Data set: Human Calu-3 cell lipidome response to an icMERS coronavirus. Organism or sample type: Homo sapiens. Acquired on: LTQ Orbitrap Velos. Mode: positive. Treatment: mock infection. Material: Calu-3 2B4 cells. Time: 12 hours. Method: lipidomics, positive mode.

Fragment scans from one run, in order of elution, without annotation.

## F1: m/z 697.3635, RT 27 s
680.511:100 323.303:74 636.769:24 340.031:22 596.433:21 356.205:20 264.924:18 511.381:16 610.517:15 206.845:14

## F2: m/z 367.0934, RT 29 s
308.904:100 349.198:29 340.143:16 367.091:12 307.006:8 348.063:8 331.161:7 350.266:7 322.890:7 122.940:6

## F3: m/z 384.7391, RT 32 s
366.905:100 340.780:11 245.033:9 342.999:9 97.009:9 299.710:8 368.051:7 308.994:6 164.088:6 281.121:6

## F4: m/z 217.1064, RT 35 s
175.909:100 173.094:70 198.996:69 154.936:64 157.050:14 111.015:12 129.031:9 175.126:7 193.963:6 142.973:6

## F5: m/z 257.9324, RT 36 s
240.280:100 241.233:78 216.816:43 222.279:38 198.126:28 221.161:26 172.947:25 137.134:23 122.034:22 223.160:21

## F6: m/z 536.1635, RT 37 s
281.051:100 299.062:73 415.037:44 149.045:37 147.065:18 344.977:16 221.085:14 326.966:11 223.065:11 359.032:10

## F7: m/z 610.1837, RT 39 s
355.069:100 221.084:29 281.053:14 149.045:10 415.038:9 285.012:9 299.058:8 400.985:8 239.095:8 434.061:7

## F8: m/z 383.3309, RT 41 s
365.098:100 247.212:51 365.899:44 322.980:42 327.174:39 346.978:27 339.914:25 163.171:22 155.108:21 337.376:21

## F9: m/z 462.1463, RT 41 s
445.099:100 443.826:20 401.907:15 419.011:12 436.987:11 351.257:8 421.017:7 402.929:6 427.299:6 417.822:6

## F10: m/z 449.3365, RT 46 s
431.005:100 431.932:62 433.067:46 308.259:37 391.073:35 429.394:30 423.759:30 404.898:28 177.139:26 393.153:24

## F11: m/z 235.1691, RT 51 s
217.145:100 192.993:29 120.965:22 175.121:18 189.180:17 217.986:16 207.038:16 136.868:14 177.892:12 176.129:12

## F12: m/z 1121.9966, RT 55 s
1113.352:100 1062.068:68 1105.265:46 976.584:43 1064.519:38 1104.504:34 1078.154:26 1044.550:17 852.469:17 1078.855:11

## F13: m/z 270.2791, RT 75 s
253.169:100 252.203:84 235.263:15 242.985:11 108.918:10 156.053:10 184.968:9 128.883:9 217.160:9 228.273:8

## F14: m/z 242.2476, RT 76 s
225.146:100 224.200:77 197.975:46 200.920:32 202.008:26 187.223:19 183.996:16 216.172:15 147.060:9 127.073:9

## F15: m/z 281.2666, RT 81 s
264.222:100 265.225:48 246.308:34 247.202:29 263.159:27 245.236:12 170.138:7 240.013:6 177.184:6 122.918:6

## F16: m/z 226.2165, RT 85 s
209.123:100 191.097:62 208.028:55 167.132:26 153.085:8 81.091:7 163.021:6 182.964:6 211.182:6 166.069:5

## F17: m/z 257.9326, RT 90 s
241.199:100 217.005:91 240.119:71 239.303:64 243.739:47 183.167:39 214.914:29 124.928:26 217.837:26 197.905:24

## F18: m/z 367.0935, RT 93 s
309.134:100 340.059:56 349.035:28 285.053:6 305.306:6 306.978:6 165.068:6 219.228:5 330.689:5 322.925:4

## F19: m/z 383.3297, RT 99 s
365.241:100 338.840:49 366.288:43 324.988:41 339.872:23 327.096:23 285.071:20 347.400:18 267.196:17 163.158:15

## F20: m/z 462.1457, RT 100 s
445.124:100 444.103:21 420.704:13 303.130:8 415.035:6 435.745:5 419.054:5 402.492:5 394.172:5 436.961:4

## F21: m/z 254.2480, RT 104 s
237.287:100 219.163:91 236.229:27 184.150:8 137.106:7 123.034:6 163.195:5 179.229:5 114.038:5 135.179:4

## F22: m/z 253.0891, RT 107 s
235.155:100 217.146:32 211.060:19 193.112:13 195.136:11 175.127:11 134.911:9 207.089:9 161.110:9 197.097:7

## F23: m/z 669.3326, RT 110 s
651.261:100 295.302:85 339.945:69 661.130:59 635.199:46 625.882:44 592.902:37 357.998:36 464.839:33 571.434:32

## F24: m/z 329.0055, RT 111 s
252.997:100 250.988:53 175.018:15 311.039:12 271.070:9 209.123:8 98.957:7 287.742:6 297.230:6 177.114:5

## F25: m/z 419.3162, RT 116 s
401.220:100 127.119:90 358.885:75 275.211:68 402.092:63 378.935:40 374.817:35 293.140:34 335.210:29 85.082:27

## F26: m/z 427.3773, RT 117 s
269.096:100 287.196:34 315.369:19 128.955:11 409.021:10 185.131:7 297.158:5 391.336:5 110.954:5 314.672:5

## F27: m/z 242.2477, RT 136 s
224.098:100 197.792:82 225.202:73 199.013:20 178.978:18 200.859:16 88.064:15 156.199:13 207.116:9 162.929:9

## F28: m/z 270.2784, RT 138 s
252.163:100 253.164:53 234.195:33 206.943:16 211.139:16 242.227:14 137.080:13 210.031:10 227.086:10 116.116:8

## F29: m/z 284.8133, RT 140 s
267.264:100 249.304:37 266.196:24 268.229:9 242.936:8 248.232:6 164.931:6 136.021:5 241.985:4 224.989:4

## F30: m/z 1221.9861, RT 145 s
1026.391:100 940.418:79 1178.580:58 1177.421:50 1103.710:40 999.644:39 1142.291:36
